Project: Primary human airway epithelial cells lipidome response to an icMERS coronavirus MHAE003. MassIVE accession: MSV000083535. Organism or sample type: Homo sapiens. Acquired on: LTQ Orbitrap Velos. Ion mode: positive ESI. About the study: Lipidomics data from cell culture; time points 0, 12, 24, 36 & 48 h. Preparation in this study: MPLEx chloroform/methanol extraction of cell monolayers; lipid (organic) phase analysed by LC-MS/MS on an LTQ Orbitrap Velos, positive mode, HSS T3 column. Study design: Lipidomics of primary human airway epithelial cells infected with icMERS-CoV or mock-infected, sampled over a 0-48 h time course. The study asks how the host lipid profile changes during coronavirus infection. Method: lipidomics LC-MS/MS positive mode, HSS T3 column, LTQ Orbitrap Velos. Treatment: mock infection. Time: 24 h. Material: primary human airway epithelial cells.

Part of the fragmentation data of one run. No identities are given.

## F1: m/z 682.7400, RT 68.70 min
No.,Peak m/z,Abund
1,551.9135,38
2,633.9745,22
3,646.8911,115
4,647.9091,207
5,663.8802,65
6,664.9134,999
7,665.8298,212

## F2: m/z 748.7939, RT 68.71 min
No.,Peak m/z,Abund
1,184.1307,170
2,553.8879,58
3,554.7817,176
4,607.8405,211
5,663.8989,35
6,689.0011,78
7,691.0088,218
8,692.0461,34
9,692.9165,58
10,702.9188,41
11,704.0997,65
12,705.6925,146
13,712.9338,67
14,713.9883,40
15,716.9404,33
16,730.0815,108
17,730.9926,999
18,731.9258,333

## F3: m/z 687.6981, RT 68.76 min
No.,Peak m/z,Abund
1,319.3629,199
2,491.7409,58
3,505.7422,82
4,519.7047,68
5,554.9191,85
6,555.8305,112
7,561.8386,72
8,571.7941,65
9,575.7615,57
10,585.8352,57
11,603.7574,89
12,627.8357,160
13,629.8403,97
14,631.9018,62
15,651.8934,119
16,668.9505,148
17,669.8938,999
18,670.9097,66

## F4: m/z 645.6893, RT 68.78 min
No.,Peak m/z,Abund
1,435.6586,55
2,449.6559,33
3,477.7581,61
4,491.6844,33
5,505.6586,37
6,519.7161,75
7,547.8723,39
8,561.8693,98
9,571.7846,60
10,585.8648,46
11,587.6919,158
12,589.8193,57
13,603.7998,91
14,609.8917,93
15,613.8138,60
16,626.8725,133
17,627.8696,999
18,628.8479,105

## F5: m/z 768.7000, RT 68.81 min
No.,Peak m/z,Abund
1,493.5950,52
2,494.5914,148
3,521.6451,264
4,522.6519,879
5,523.6473,999
6,524.6207,41
7,525.6337,33
8,549.7578,108
9,550.6964,376
10,551.7006,476
11,578.7287,37
12,579.7470,69
13,627.6912,86
14,709.8466,79
15,725.6244,50
16,749.9341,71
17,750.9598,165
18,751.8912,286

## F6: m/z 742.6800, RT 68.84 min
No.,Peak m/z,Abund
1,441.6588,61
2,495.6519,325
3,496.6601,999
4,498.5696,39
5,523.7096,122
6,524.6949,566
7,525.6810,848
8,552.7051,112
9,553.7166,165
10,601.7455,140
11,682.9559,33
12,683.8511,81
13,684.8612,49
14,685.9008,30
15,686.9100,32
16,723.9792,347
17,724.9578,464
18,726.0039,51

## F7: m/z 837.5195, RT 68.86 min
No.,Peak m/z,Abund
1,291.3464,115
2,321.6926,63
3,340.1054,635
4,347.4138,155
5,389.6666,72
6,462.1635,127
7,464.5012,224
8,480.7276,74
9,524.5963,59
10,750.8662,70
11,777.9391,181
12,778.8229,850
13,779.8994,66
14,780.9607,597
15,781.9603,425
16,819.2305,423
17,820.1117,999
18,820.7346,846

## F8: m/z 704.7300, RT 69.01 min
No.,Peak m/z,Abund
1,184.1367,69
2,364.3610,69
3,365.3561,75
4,366.3791,61
5,436.5366,32
6,563.7739,55
7,574.8853,48
8,575.8586,39
9,645.8804,34
10,646.8828,62
11,648.9006,74
12,668.0100,31
13,668.9671,83
14,669.9891,76
15,671.8599,33
16,685.9422,158
17,686.9332,999
18,687.8770,528

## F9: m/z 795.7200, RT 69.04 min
No.,Peak m/z,Abund
1,498.6540,21
2,521.6656,59
3,522.6417,145
4,523.6476,234
5,524.6465,204
6,548.7008,46
7,549.6859,106
8,550.6694,119
9,551.6742,70
10,552.7125,65
11,576.7471,23
12,577.6963,45
13,578.7231,44
14,683.7432,94
15,739.8225,999
16,777.9805,44
17,778.9418,121

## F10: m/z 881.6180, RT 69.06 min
No.,Peak m/z,Abund
1,147.1167,45
2,307.1093,17
3,363.1711,41
4,399.1356,53
5,455.1978,236
6,475.1659,11
7,511.2606,85
8,525.2756,21
9,531.2286,45
10,567.3221,11
11,581.3385,104
12,587.2921,35
13,601.3055,11
14,637.4005,53
15,657.3696,65
16,713.4321,40
17,769.4947,11
18,881.6196,999

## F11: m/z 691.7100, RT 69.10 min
No.,Peak m/z,Abund
1,366.7448,41
2,550.7924,415
3,578.9241,92
4,631.8990,61
5,632.9433,46
6,633.8681,66
7,635.0878,51
8,635.8365,176
9,645.8228,36
10,647.9349,51
11,648.8846,37
12,654.9590,61
13,655.8979,144
14,663.0143,68
15,664.0636,66
16,672.9570,361
17,673.9752,999
18,674.9533,126

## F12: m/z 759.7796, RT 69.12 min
No.,Peak m/z,Abund
1,184.0865,254
2,281.1448,67
3,503.5032,66
4,504.4240,47
5,531.6764,45
6,559.7157,54
7,642.8492,53
8,685.8688,48
9,700.0472,46
10,701.9552,56
11,703.0854,36
12,703.9630,111
13,714.0426,219
14,723.9178,86
15,727.9818,62
16,741.0560,48
17,741.9363,999
18,742.9882,101

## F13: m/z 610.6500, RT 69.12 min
No.,Peak m/z,Abund
1,149.0450,115
2,221.0840,143
3,282.3144,104
4,283.3181,86
5,285.0093,277
6,296.3311,705
7,297.3345,766
8,299.0617,162
9,300.3259,465
10,301.3293,453
11,352.3933,540
12,353.3966,787
13,354.3999,110
14,355.0698,291
15,356.3892,237
16,357.3924,348
17,591.6628,999
18,592.6652,243

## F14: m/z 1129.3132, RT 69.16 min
No.,Peak m/z,Abund
1,281.1945,37
2,341.3119,40
3,355.2824,78
4,356.2632,27
5,357.2801,35
6,429.3182,111
7,430.3358,50
8,431.3705,33
9,527.7618,22
10,552.8105,813
11,553.8214,46
12,578.8687,999
13,579.8634,39
14,606.9689,32
15,792.0552,37
16,969.1182,29
17,1111.8795,28
18,1113.5702,79

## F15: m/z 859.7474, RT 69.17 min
No.,Peak m/z,Abund
1,97.1013,39
2,114.9075,28
3,118.9014,29
4,124.9986,33
5,167.0997,38
6,184.0732,999
7,185.0771,64
8,202.2373,31
9,226.7721,33
10,267.2217,35
11,296.1849,31
12,772.8259,35
13,799.7826,47
14,841.8465,44

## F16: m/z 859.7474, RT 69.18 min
No.,Peak m/z,Abund
1,547.7941,74
2,603.8319,86
3,631.8884,57
4,655.9406,60
5,674.8514,160
6,718.9941,179
7,743.9583,63
8,772.4639,75
9,783.9692,78
10,786.1486,86
11,800.1268,306
12,801.1459,76
13,802.0703,223
14,803.9054,118
15,832.2712,58
16,841.1127,439
17,842.1836,999
18,843.0542,234

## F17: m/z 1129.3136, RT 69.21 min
No.,Peak m/z,Abund
1,281.2794,324
2,342.1873,310
3,354.2504,279
4,355.2832,957
5,429.3297,999
6,430.2157,609
7,504.3636,291
8,538.6571,235
9,542.0883,240
10,554.6631,285
11,568.7584,322
12,579.2728,199
13,651.4229,203
14,791.2559,221
15,1069.5352,289
16,1071.2715,211
17,1111.3259,546
18,1112.3257,201

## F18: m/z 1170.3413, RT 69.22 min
No.,Peak m/z,Abund
1,566.7513,276
2,567.5387,120
3,568.6619,745
4,584.7435,125
5,588.5839,205
6,605.0640,139
7,610.7119,669
8,611.8295,141
9,789.4227,147
10,817.8009,124
11,914.9683,167
12,1085.3528,144
13,1099.9703,120
14,1108.3668,137
15,1111.6053,115
16,1113.3544,150
17,1124.4794,125
18,1153.4048,999

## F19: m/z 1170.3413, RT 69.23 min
No.,Peak m/z,Abund
1,552.8823,187
2,567.7240,341
3,583.8352,478
4,585.7109,389
5,595.7502,195
6,604.8807,291
7,609.7475,999
8,662.7997,234
9,830.0549,238
10,832.7871,234
11,903.1370,207
12,926.3362,199
13,1008.4492,212
14,1029.2738,218
15,1047.1727,211
16,1110.3573,344
17,1152.5424,556
18,1153.5951,319

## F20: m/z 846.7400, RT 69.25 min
No.,Peak m/z,Abund
1,184.1753,30
2,545.6186,47
3,546.6950,114
4,547.6646,280
5,548.6848,500
6,549.6732,570
7,573.6938,189
8,574.6934,698
9,575.7125,861
10,576.7040,89
11,577.6940,88
12,601.7152,43
13,602.7273,77
14,603.7213,117
15,661.8043,123
16,811.9497,142
17,829.2528,200
18,830.0040,999

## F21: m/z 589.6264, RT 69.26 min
No.,Peak m/z,Abund
1,137.1359,39
2,151.1620,106
3,165.1248,60
4,179.1866,43
5,193.2354,68
6,225.1530,27
7,407.6522,74
8,445.6986,32
9,487.6877,39
10,491.7334,73
11,505.7281,133
12,519.8087,77
13,531.7392,40
14,533.8421,51
15,553.7792,53
16,570.8003,73
17,571.7905,999
18,572.8484,52

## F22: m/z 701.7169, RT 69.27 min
No.,Peak m/z,Abund
1,281.2990,58
2,323.3109,70
3,337.3817,73
4,351.3514,69
5,379.4644,70
6,407.4592,74
7,491.7108,65
8,505.7232,60
9,519.7133,53
10,533.7039,65
11,561.8145,57
12,575.7553,78
13,617.8174,86
14,643.8611,70
15,645.9075,94
16,665.9098,108
17,682.9407,111
18,683.9252,999

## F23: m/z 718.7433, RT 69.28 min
No.,Peak m/z,Abund
1,184.0779,38
2,524.8352,49
3,574.9429,26
4,575.9027,32
5,577.6967,391
6,644.9297,21
7,659.0424,21
8,660.8845,40
9,661.9041,28
10,662.9836,61
11,683.0663,27
12,683.9144,106
13,685.9585,21
14,686.8932,33
15,699.9429,95
16,700.9574,402
17,701.9166,999

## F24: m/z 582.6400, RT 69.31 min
No.,Peak m/z,Abund
1,352.6897,37
2,353.6699,57
3,564.0136,999
4,565.1149,52

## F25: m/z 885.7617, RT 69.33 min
No.,Peak m/z,Abund
1,551.7175,36
2,552.7899,38
3,565.6989,60
4,566.7008,70
5,603.7547,50
6,745.0604,37
7,812.1730,50
8,825.2792,68
9,826.0514,185
10,827.1501,70
11,828.1047,71
12,829.1770,36
13,829.9861,63
14,839.1079,38
15,850.1277,59
16,867.1719,309
17,868.1569,999
18,869.1617,156

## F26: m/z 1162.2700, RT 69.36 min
No.,Peak m/z,Abund
1,580.6390,492
2,581.6419,999
3,582.6453,511

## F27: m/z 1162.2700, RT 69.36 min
No.,Peak m/z,Abund
1,580.8994,505
2,581.8507,999
3,582.7939,487
4,583.3987,27

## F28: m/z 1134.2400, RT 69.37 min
No.,Peak m/z,Abund
1,296.3310,55
2,297.3341,39
3,552.6071,505
4,553.6103,976
5,554.6135,481
6,580.6383,499
7,581.6414,999
8,582.6447,521

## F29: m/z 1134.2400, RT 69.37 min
No.,Peak m/z,Abund
1,552.8072,483
2,553.8009,855
3,554.7849,440
4,580.8583,475
5,581.8285,999
6,582.8242,515

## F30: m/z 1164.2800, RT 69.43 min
No.,Peak m/z,Abund
1,268.3007,30
2,269.3034,43
3,296.3309,59
4,297.3342,93
5,298.3384,32
6,324.3621,42
7,325.3655,77
8,326.3696,36
9,353.3971,22
10,563.6299,37
11,564.6354,62
12,565.6370,26
13,580.6396,194
14,581.6420,659
15,582.6453,999
16,583.6490,690
17,584.6518,158
